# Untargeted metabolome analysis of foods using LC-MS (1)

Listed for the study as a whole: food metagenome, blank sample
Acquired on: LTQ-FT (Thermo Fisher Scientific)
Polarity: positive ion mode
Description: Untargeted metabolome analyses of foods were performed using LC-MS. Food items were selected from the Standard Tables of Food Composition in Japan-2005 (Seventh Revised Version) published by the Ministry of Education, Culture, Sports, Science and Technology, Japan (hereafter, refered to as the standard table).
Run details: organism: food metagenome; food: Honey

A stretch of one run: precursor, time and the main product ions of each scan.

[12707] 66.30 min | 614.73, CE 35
194.0191 104, 249.2520 292, 314.9798 117, 322.2962 67, 340.1453 220, 376.8040 80, 380.3448 425, 409.3275 178, 411.4833 458, 435.0387 135, 443.3851 1000, 450.2770 526, 453.4318 84, 456.2691 122, 461.3189 226, 464.1026 72, 472.5292 74, 483.5048 55, 486.7510 628, 506.8737 380, 515.5780 204, 529.5186 80, 534.0500 238, 543.4419 109, 553.9732 366, 555.3648 111, 561.2773 251, 570.1254 123, 577.9665 154, 583.9174 399, 588.3331 111, 590.8177 483, 596.7326 767, 597.4992 306, 600.3849 209, 606.5953 173

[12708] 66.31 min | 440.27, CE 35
173.1323 209, 249.2215 163, 263.1540 347, 270.2735 147, 274.8935 227, 282.2236 166, 333.1102 313, 349.8561 855, 353.3515 667, 360.3333 1000, 379.3413 129, 421.4553 239, 422.4553 258

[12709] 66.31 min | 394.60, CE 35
151.2000 36, 213.1219 64, 337.0159 31, 341.2384 90, 358.0212 33, 358.7939 40, 363.2070 34, 366.3783 52, 376.2305 258, 377.2793 1000

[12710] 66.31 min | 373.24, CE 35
169.1157 34, 195.1154 86, 213.2489 47, 242.8224 50, 251.2980 55, 258.9665 92, 265.2157 55, 270.9613 83, 283.2091 281, 291.0674 103, 310.3094 64, 323.2117 77, 327.1104 47, 331.3843 52, 335.2562 37, 337.0720 359, 345.3782 37, 355.1841 1000, 357.4250 65, 364.2842 156

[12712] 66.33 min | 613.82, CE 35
188.8637 126, 228.8445 64, 303.1478 83, 363.9727 175, 366.3881 348, 421.3961 218, 423.0322 342, 469.2305 296, 493.3887 110, 512.8925 382, 568.2817 404, 577.5320 1000

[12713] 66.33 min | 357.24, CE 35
321.3027 112, 339.3049 1000

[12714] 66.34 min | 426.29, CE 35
149.1346 62, 165.1384 49, 176.9525 67, 198.0725 114, 199.0876 88, 209.0582 55, 220.1498 113, 228.7881 56, 238.9428 36, 262.8817 37, 263.9968 94, 281.1693 106, 288.2352 65, 313.1834 36, 325.2258 95, 332.2223 90, 333.8747 183, 335.8519 241, 337.0402 107, 341.2148 202, 344.1047 83, 359.1566 126, 366.4039 50, 372.9753 96, 375.8647 144, 380.1800 49, 380.8393 78, 383.3100 40, 385.2112 57, 389.7213 64, 390.4422 268, 395.2615 126, 397.7971 170, 402.7709 135, 408.2055 1000, 409.1122 174

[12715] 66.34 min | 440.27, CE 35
146.9746 180, 161.1506 30, 165.1491 44, 166.0264 112, 175.1389 36, 211.0549 68, 225.2367 130, 242.7288 59, 253.0170 36, 255.2347 42, 258.1468 190, 274.9378 163, 277.1382 39, 279.2261 97, 303.2325 73, 354.3637 68, 370.2360 115, 371.7751 39, 377.3134 145, 380.2090 45, 382.0676 294, 387.1917 42, 389.0694 85, 391.0363 184, 394.0745 114, 395.1996 39, 396.3298 85, 397.2819 36, 403.6566 309, 404.3754 222, 409.3132 81, 422.2786 1000, 423.3788 334, 430.8996 66

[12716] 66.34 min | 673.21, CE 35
309.0502 48, 373.6705 114, 390.9774 85, 419.1038 77, 437.3209 134, 485.2232 129, 487.3616 117, 490.3369 88, 492.9468 288, 494.4373 54, 519.3842 59, 534.8060 114, 541.4272 83, 548.5699 98, 552.6203 288, 553.6031 195, 555.5228 365, 559.5320 98, 563.1494 123, 582.6879 494, 601.2031 72, 606.9055 131, 609.3074 78, 615.6317 66, 626.8832 230, 637.1604 78, 641.1762 167, 654.5383 340, 655.5041 1000, 659.2489 92, 664.7306 88

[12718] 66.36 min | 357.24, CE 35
321.1390 116, 339.3431 1000

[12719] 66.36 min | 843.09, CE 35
392.1262 114, 437.2145 257, 440.4862 188, 455.2274 219, 626.4757 272, 637.2707 203, 644.4017 182, 647.2237 890, 680.4691 417, 687.2112 751, 696.5253 234, 734.7570 129, 752.6666 85, 758.1574 130, 799.4336 152, 807.2067 280, 824.6694 629, 825.6415 145, 835.1988 1000

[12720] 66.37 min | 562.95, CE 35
310.7483 913, 374.2877 1000, 436.1188 967, 515.1693 389, 544.1857 389

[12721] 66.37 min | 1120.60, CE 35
554.1006 429, 877.8673 137, 1044.9703 1000, 1094.7776 592, 1099.0386 440

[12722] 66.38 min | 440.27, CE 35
185.2081 135, 185.9588 184, 191.1614 282, 206.0414 282, 250.0438 116, 271.2771 319, 326.3207 136, 342.0693 116, 343.9804 689, 353.2207 126, 397.1640 316, 401.0041 672, 422.2415 1000

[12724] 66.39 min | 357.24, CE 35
263.2285 39, 267.3038 31, 310.9354 37, 321.2855 72, 339.2538 1000

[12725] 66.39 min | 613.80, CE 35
326.0201 167, 351.2584 261, 355.1728 310, 356.3903 56, 371.2316 55, 446.1826 93, 450.5182 216, 452.8106 75, 467.3228 112, 479.2584 68, 515.2055 110, 516.6998 230, 517.3719 354, 530.2498 124, 538.0136 62, 539.1395 87, 559.3673 1000, 563.3004 225, 566.6245 241, 569.2923 99, 575.8571 137, 595.2649 962, 595.9604 64

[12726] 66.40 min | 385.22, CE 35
169.0579 47, 222.9580 57, 237.2103 52, 251.0022 46, 255.2886 52, 257.2957 30, 258.2873 31, 259.1432 93, 276.8814 410, 280.2263 36, 283.1998 54, 294.9436 342, 307.0554 60, 312.9068 67, 321.2322 36, 323.1116 33, 325.1098 217, 331.1349 54, 337.1057 52, 339.1362 101, 340.4232 45, 341.2993 45, 343.6995 43, 349.1201 261, 353.7119 43, 367.1773 1000, 367.8009 84, 376.4323 89

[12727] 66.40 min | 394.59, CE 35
213.0568 49, 231.1336 40, 305.6964 51, 330.8641 63, 334.3595 35, 341.3781 72, 344.7879 33, 376.2402 142, 377.3821 1000

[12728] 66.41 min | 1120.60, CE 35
738.2872 153, 880.4551 722, 890.0817 777, 989.9406 1000, 1058.0936 293

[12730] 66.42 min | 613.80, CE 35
225.1433 243, 226.9942 244, 270.1417 254, 275.0330 311, 311.2565 141, 327.1835 552, 337.2035 301, 356.8244 151, 433.1917 190, 447.5050 515, 449.1519 459, 467.5298 415, 475.4790 349, 485.0961 477, 514.3248 599, 531.2383 459, 535.8312 328, 555.1512 435, 568.1182 271, 572.0845 213, 577.1702 80, 578.2675 230, 582.9954 295, 590.3237 415, 595.3377 1000, 596.3378 638, 597.0140 244

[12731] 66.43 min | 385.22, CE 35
161.1185 39, 259.2059 86, 265.1090 75, 276.9915 210, 289.0403 42, 294.9285 358, 297.0679 40, 311.0845 33, 312.9888 51, 324.9938 215, 339.0372 63, 349.0619 227, 367.2493 1000

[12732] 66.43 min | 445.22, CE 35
169.1747 135, 195.1696 92, 223.1649 302, 231.0964 148, 237.1963 101, 255.0834 111, 263.2837 127, 265.1254 114, 267.3108 98, 281.2575 114, 283.1167 143, 295.2358 128, 297.0551 92, 303.2753 101, 307.0208 176, 317.3025 87, 323.2600 169, 325.2231 143, 329.2257 123, 335.2453 217, 339.0435 272, 343.1724 247, 359.4453 261, 368.6527 101, 371.3889 93, 382.4044 143, 385.2820 110, 398.9277 1000, 401.1010 165, 403.4241 178, 409.1935 124, 414.4427 206, 417.7562 162, 426.4956 434, 427.2517 695, 428.2425 619

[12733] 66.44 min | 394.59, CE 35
304.2020 61, 335.1882 35, 341.4023 65, 345.0547 51, 350.3857 37, 376.0564 166, 377.3138 1000

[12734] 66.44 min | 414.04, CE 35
197.0607 60, 197.9619 68, 213.1563 144, 221.0313 61, 228.1262 79, 243.1614 66, 251.2149 101, 254.0352 91, 255.1696 85, 261.8816 49, 265.2392 46, 268.1572 59, 270.2031 120, 282.2916 135, 283.1016 60, 291.1748 99, 294.0267 100, 297.2005 78, 301.2492 80, 309.7980 54, 311.3694 223, 313.2883 118, 324.0438 771, 325.3350 457, 327.1678 152, 328.2942 68, 339.2250 101, 341.2427 105, 342.3817 45, 369.3003 53, 377.2476 45, 378.3322 75, 379.1333 74, 385.1509 89, 395.2309 1000, 396.1891 696

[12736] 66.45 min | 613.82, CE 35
306.9366 104, 318.3905 59, 324.2159 72, 361.1653 326, 383.1820 130, 402.7618 342, 406.0450 180, 411.4617 248, 426.3477 162, 433.4045 236, 434.8961 151, 435.8070 108, 439.5381 104, 445.4150 280, 451.2703 185, 452.2751 85, 465.5250 66, 477.4595 307, 487.2584 250, 488.3626 107, 523.2123 158, 550.4352 93, 552.2418 148, 558.9756 143, 567.3360 135, 569.4117 77, 570.4965 290, 578.1832 326, 579.6608 141, 580.5771 63, 581.6359 68, 583.2619 137, 591.4214 187, 595.4359 1000, 596.3115 811, 598.3845 95

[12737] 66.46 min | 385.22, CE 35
195.0806 31, 223.0992 41, 276.9425 107, 294.8614 225, 311.1772 32, 325.0186 183, 331.2787 38, 349.1545 186, 357.2137 53, 367.1158 1000, 376.3192 86

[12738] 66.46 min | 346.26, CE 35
133.0904 51, 136.9593 74, 141.0639 58, 148.8740 66, 151.0718 86, 170.9309 41, 177.9363 101, 185.1386 43, 186.1873 70, 193.2299 44, 197.0930 81, 204.1300 78, 223.0444 121, 233.2299 70, 235.2502 165, 241.2843 210, 242.7819 74, 246.2366 40, 250.9931 42, 253.9988 61, 255.9692 511, 259.2534 74, 265.1743 44, 273.1943 66, 283.3362 99, 293.2924 306, 297.1368 393, 300.0191 138, 300.9384 197, 305.0624 216, 311.2040 186, 315.7564 137, 324.9649 299, 328.2199 1000, 329.2470 569, 332.2052 344

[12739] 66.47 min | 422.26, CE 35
137.1141 55, 142.9239 83, 155.1389 123, 173.1437 44, 185.9022 35, 194.7773 122, 202.8618 78, 221.8970 39, 227.1217 78, 229.1425 61, 245.2980 117, 256.8232 249, 261.0862 140, 285.1675 289, 288.0094 135, 311.2241 222, 317.3627 94, 319.3239 92, 340.9767 63, 342.4053 51, 351.3161 287, 353.3240 430, 363.2500 152, 365.8826 90, 369.3924 39, 372.8276 146, 375.2142 352, 376.4212 354, 377.2157 93, 380.9197 67, 386.1105 595, 386.9066 236, 391.2835 136, 404.2445 1000, 405.2269 298, 412.9648 51

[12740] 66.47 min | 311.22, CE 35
185.0847 48, 211.2215 50, 213.1305 35, 221.1329 80, 223.2472 31, 237.0423 61, 251.2795 37, 253.1171 74, 265.1685 66, 275.2791 148, 293.1849 1000

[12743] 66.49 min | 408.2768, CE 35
122.9775 97, 128.1227 50, 181.1971 89, 191.0741 63, 229.0373 91, 241.2355 91, 248.7568 189, 251.2108 112, 256.1269 65, 264.1305 80, 266.1824 89, 271.1875 106, 275.2929 105, 285.0731 92, 286.3125 51, 287.1179 57, 302.0088 113, 308.2995 50, 311.1559 118, 315.2050 54, 317.8734 335, 329.2658 125, 336.9553 107, 347.2191 75, 354.8843 270, 358.8297 108, 362.4335 346, 372.2465 69, 373.1049 79, 376.7817 79, 377.4470 193, 378.7579 63, 380.2530 189, 390.4696 1000, 391.3349 242, 399.3144 150

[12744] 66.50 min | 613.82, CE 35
197.2391 302, 235.0341 1000, 251.8421 801, 351.0638 157, 393.0918 382, 514.9221 210, 522.7386 250, 534.9506 350, 536.8533 197, 554.3276 325, 564.4702 249, 571.0605 869, 572.7884 363, 595.0672 500, 596.4734 907

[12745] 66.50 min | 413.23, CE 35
140.9096 40, 227.2763 101, 228.9556 63, 237.1353 67, 240.1059 68, 251.2269 33, 253.0757 77, 255.2198 100, 258.9825 46, 262.0062 32, 277.1894 70, 282.2139 202, 283.3224 62, 285.2113 75, 287.1116 48, 291.0610 50, 297.1513 92, 299.2815 37, 301.2220 390, 311.3282 217, 324.1596 207, 325.1596 150, 327.2560 42, 352.1629 64, 353.8276 53, 368.0538 70, 395.3360 1000, 396.1244 75

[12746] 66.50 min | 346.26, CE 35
121.0597 74, 140.9409 91, 158.9758 81, 161.0157 192, 173.0743 59, 177.1339 89, 179.0520 59, 181.1588 95, 185.0254 157, 197.1104 191, 199.0646 90, 199.9837 107, 202.0052 113, 213.2136 69, 218.2391 80, 221.2318 135, 223.1920 139, 235.1392 293, 237.8528 140, 247.0255 200, 249.0676 73, 253.2535 64, 256.0355 843, 257.2885 99, 267.9927 91, 275.3100 372, 289.2740 68, 300.1369 99, 301.2672 73, 304.0151 67, 314.9665 74, 319.1756 128, 328.2390 1000, 329.1922 803, 332.2640 117, 337.8182 87

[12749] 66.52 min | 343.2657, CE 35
307.2153 56, 325.2667 1000

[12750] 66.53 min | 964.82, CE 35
487.7348 261, 565.2383 157, 721.4028 82, 748.7062 264, 892.4033 1000

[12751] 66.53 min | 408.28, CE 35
141.0158 54, 175.0836 45, 197.2014 70, 201.1046 73, 217.0621 59, 260.3239 83, 285.0657 41, 285.6865 85, 297.2726 41, 301.6836 60, 305.9684 36, 318.1102 58, 327.3240 64, 337.3568 150, 349.3979 60, 353.4052 79, 355.1361 114, 359.0655 88, 362.0290 139, 363.0937 340, 364.2337 297, 372.3939 155, 373.1937 133, 381.3388 180, 389.3907 52, 390.2662 1000, 391.3803 328

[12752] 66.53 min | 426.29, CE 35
135.1007 52, 136.1629 106, 176.9908 62, 179.8602 81, 184.9168 121, 204.9868 214, 207.1333 305, 212.9964 187, 247.1543 57, 276.0176 57, 320.9496 81, 323.2875 180, 327.3905 219, 332.2958 391, 336.3748 896, 338.0443 52, 338.9723 57, 351.2983 137, 357.8843 151, 359.1393 171, 375.1898 190, 381.0152 158, 386.3711 233, 390.9821 100, 408.3694 1000, 409.4267 760, 417.2540 228

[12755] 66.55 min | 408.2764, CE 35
169.9657 35, 182.8252 80, 205.1820 67, 209.1823 60, 240.0711 65, 287.1519 49, 293.7674 87, 318.2692 68, 327.2188 35, 333.3353 96, 336.3584 39, 337.3223 53, 344.7069 55, 346.3711 61, 348.0338 135, 377.4372 65, 390.2288 1000, 391.2824 405

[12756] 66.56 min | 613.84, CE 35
251.3028 476, 315.3718 195, 327.3272 482, 329.3460 622, 332.3122 392, 339.3291 1000, 341.1604 316, 379.2125 485, 442.2784 389, 450.7177 603, 454.9878 275, 468.3373 318, 469.4549 251, 500.1880 629, 522.8719 444, 558.6291 434, 569.1390 473, 576.8711 345, 577.5096 195, 592.5472 462, 595.4228 613, 596.3355 580, 598.8854 389

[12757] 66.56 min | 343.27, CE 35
252.9767 35, 270.9948 34, 288.8900 34, 307.1742 36, 325.3368 1000
